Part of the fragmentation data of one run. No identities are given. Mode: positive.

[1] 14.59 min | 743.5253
186.1165 | 517; 342.2152 | 681; 429.2725 | 586; 467.3065 | 586; 496.3207 | 696; 612.9260 | 492; 641.9222 | 636; 687.8129 | 522;
740.4954 | 999; 740.8341 | 492

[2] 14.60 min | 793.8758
190.8983 | 152; 373.2279 | 150; 395.1565 | 164; 744.8377 | 199; 763.4748 | 158; 778.4721 | 154; 790.8817 | 183; 791.5217 | 152;
792.0142 | 197; 793.8705 | 999

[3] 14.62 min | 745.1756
117.0908 | 42; 380.2468 | 69; 408.2714 | 36; 409.2618 | 47; 438.2850 | 40; 447.2982 | 49; 525.3472 | 45; 563.3854 | 44;
742.7676 | 46; 745.1747 | 999

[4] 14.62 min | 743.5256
351.7233 | 668; 409.2636 | 809; 438.2836 | 901; 447.2906 | 722; 495.8168 | 640; 496.8215 | 760; 525.3485 | 652; 583.3867 | 711;
740.4966 | 999; 740.8486 | 831

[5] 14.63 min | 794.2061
513.5839 | 177; 547.3060 | 172; 737.4730 | 177; 740.1904 | 184; 744.8352 | 241; 754.7672 | 189; 756.2605 | 172; 791.2492 | 224;
791.5191 | 250; 794.2075 | 999

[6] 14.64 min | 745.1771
186.1253 | 39; 342.2176 | 30; 389.2458 | 32; 439.2866 | 36; 496.3281 | 45; 505.3395 | 36; 525.3514 | 33; 741.5023 | 49;
742.0672 | 47; 745.1766 | 999

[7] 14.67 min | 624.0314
477.9858 | 65; 540.0051 | 150; 558.0165 | 65; 622.0287 | 999

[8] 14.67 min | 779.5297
137.0497 | 212; 474.3015 | 209; 605.6019 | 220; 720.8109 | 295; 725.7136 | 218; 725.8370 | 682; 726.1550 | 220; 736.7621 | 235;
760.1704 | 241; 779.5258 | 999

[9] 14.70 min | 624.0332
477.9890 | 63; 540.0068 | 121; 558.0140 | 46; 622.0291 | 999

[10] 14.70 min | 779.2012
409.2615 | 150; 431.2844 | 176; 438.2672 | 157; 460.3027 | 203; 725.4995 | 295; 725.8186 | 295; 726.5215 | 182; 776.2032 | 168;
777.7010 | 150; 779.1971 | 999

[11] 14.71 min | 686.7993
403.2246 | 413; 429.2934 | 393; 447.2957 | 426; 451.0147 | 471; 526.3591 | 400; 538.1082 | 400; 622.7210 | 477; 674.2219 | 426;
685.2142 | 426; 686.8052 | 999

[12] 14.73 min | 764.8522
566.0364 | 128; 706.8111 | 153; 744.8376 | 215; 745.1941 | 165; 745.5023 | 183; 761.5352 | 136; 761.9083 | 261; 762.4889 | 128;
762.7236 | 131; 764.8566 | 999

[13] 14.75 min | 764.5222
389.2559 | 69; 467.8179 | 69; 496.3164 | 71; 505.3295 | 74; 525.3569 | 83; 707.1476 | 81; 744.8373 | 78; 745.1688 | 68;
762.3041 | 94; 764.5244 | 999

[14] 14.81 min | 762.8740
186.1252 | 703; 233.1758 | 618; 467.3024 | 920; 489.4958 | 539; 496.8347 | 999; 525.3582 | 979; 687.4739 | 559; 706.1486 | 874;
760.0851 | 624; 760.1588 | 638

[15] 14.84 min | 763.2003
190.8993 | 716; 351.2201 | 767; 447.2907 | 832; 467.3042 | 999; 496.8308 | 840; 554.3705 | 926; 661.9482 | 782; 759.5084 | 782;
760.5068 | 804; 760.8435 | 789

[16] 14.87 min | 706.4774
188.1094 | 136; 200.9821 | 140; 247.9385 | 125; 607.4019 | 135; 692.7808 | 135; 702.8027 | 127; 703.4764 | 125; 704.0729 | 135;
704.8812 | 135; 706.4752 | 999

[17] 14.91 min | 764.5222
244.1737 | 56; 380.2370 | 48; 438.7867 | 79; 467.3073 | 46; 679.4637 | 43; 737.4864 | 62; 761.6624 | 39; 762.6672 | 50;
762.7222 | 41; 764.5234 | 999

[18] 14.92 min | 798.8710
177.1190 | 385; 453.2887 | 375; 468.2832 | 385; 479.3079 | 427; 496.3192 | 395; 558.3873 | 401; 643.7645 | 395; 740.1479 | 421;
744.8496 | 593; 798.8804 | 999

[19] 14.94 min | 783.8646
357.8907 | 130; 488.3256 | 138; 513.9364 | 143; 677.6992 | 130; 725.4915 | 174; 733.2770 | 133; 764.5070 | 165; 764.8558 | 147;
780.1396 | 128; 783.8703 | 999

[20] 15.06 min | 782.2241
273.1925 | 917; 409.2657 | 979; 468.3307 | 855; 505.3281 | 865; 679.4549 | 865; 750.1768 | 876; 770.9395 | 937; 778.8672 | 896;
779.5439 | 927; 779.9128 | 999

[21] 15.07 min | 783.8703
389.2564 | 65; 496.3310 | 111; 505.3272 | 53; 524.3386 | 90; 525.3326 | 61; 562.3686 | 55; 583.8956 | 91; 781.0385 | 60;
782.0811 | 57; 783.8694 | 999

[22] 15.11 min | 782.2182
228.8150 | 517; 244.1659 | 685; 351.2239 | 545; 437.3307 | 503; 439.2931 | 538; 481.8081 | 601; 496.3241 | 999; 751.9497 | 580;
765.0494 | 552; 779.5236 | 740

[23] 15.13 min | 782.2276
409.2676 | 759; 467.3011 | 709; 467.8116 | 679; 475.5294 | 549; 505.3062 | 555; 525.3431 | 999; 563.3704 | 623; 612.4048 | 542;
714.4978 | 549; 726.1595 | 629

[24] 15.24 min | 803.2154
422.9263 | 175; 496.8281 | 232; 679.4314 | 186; 727.5011 | 175; 740.1704 | 210; 745.5098 | 217; 761.7780 | 194; 774.4863 | 217;
784.2091 | 182; 803.2147 | 999

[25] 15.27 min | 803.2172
123.0803 | 137; 389.2473 | 150; 497.3387 | 196; 744.8447 | 210; 758.2991 | 146; 764.6091 | 137; 765.9084 | 140; 783.8751 | 262;
800.5106 | 144; 803.2227 | 999

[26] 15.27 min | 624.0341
475.9965 | 53; 477.9907 | 56; 540.0070 | 137; 541.0130 | 48; 558.0173 | 80; 622.0304 | 999

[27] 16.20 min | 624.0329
393.9730 | 49; 475.9955 | 44; 477.9902 | 95; 540.0059 | 137; 558.0179 | 53; 622.0290 | 999

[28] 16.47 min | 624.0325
477.9875 | 53; 540.0054 | 124; 622.0287 | 999

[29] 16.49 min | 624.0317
477.9884 | 53; 540.0053 | 116; 558.0126 | 53; 622.0280 | 999

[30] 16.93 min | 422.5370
116.9634 | 420; 131.0016 | 999; 149.0125 | 949; 168.9912 | 411; 295.1888 | 407; 299.1130 | 311; 331.9583 | 395; 335.1715 | 441;
339.1958 | 449; 355.1892 | 390

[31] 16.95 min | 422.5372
98.9756 | 557; 112.9906 | 623; 131.0023 | 999; 292.9186 | 331; 295.1942 | 393; 296.1910 | 376; 309.9693 | 389; 315.1485 | 331;
335.1721 | 477; 339.2031 | 544

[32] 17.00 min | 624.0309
477.9876 | 49; 540.0054 | 124; 558.0148 | 46; 622.0283 | 999

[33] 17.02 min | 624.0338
477.9907 | 41; 540.0079 | 101; 558.0175 | 42; 622.0323 | 999

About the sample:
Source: Homo sapiens
MS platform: maXis
Method: aqueous extract, maXis
Material: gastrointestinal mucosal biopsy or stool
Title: Human dataset
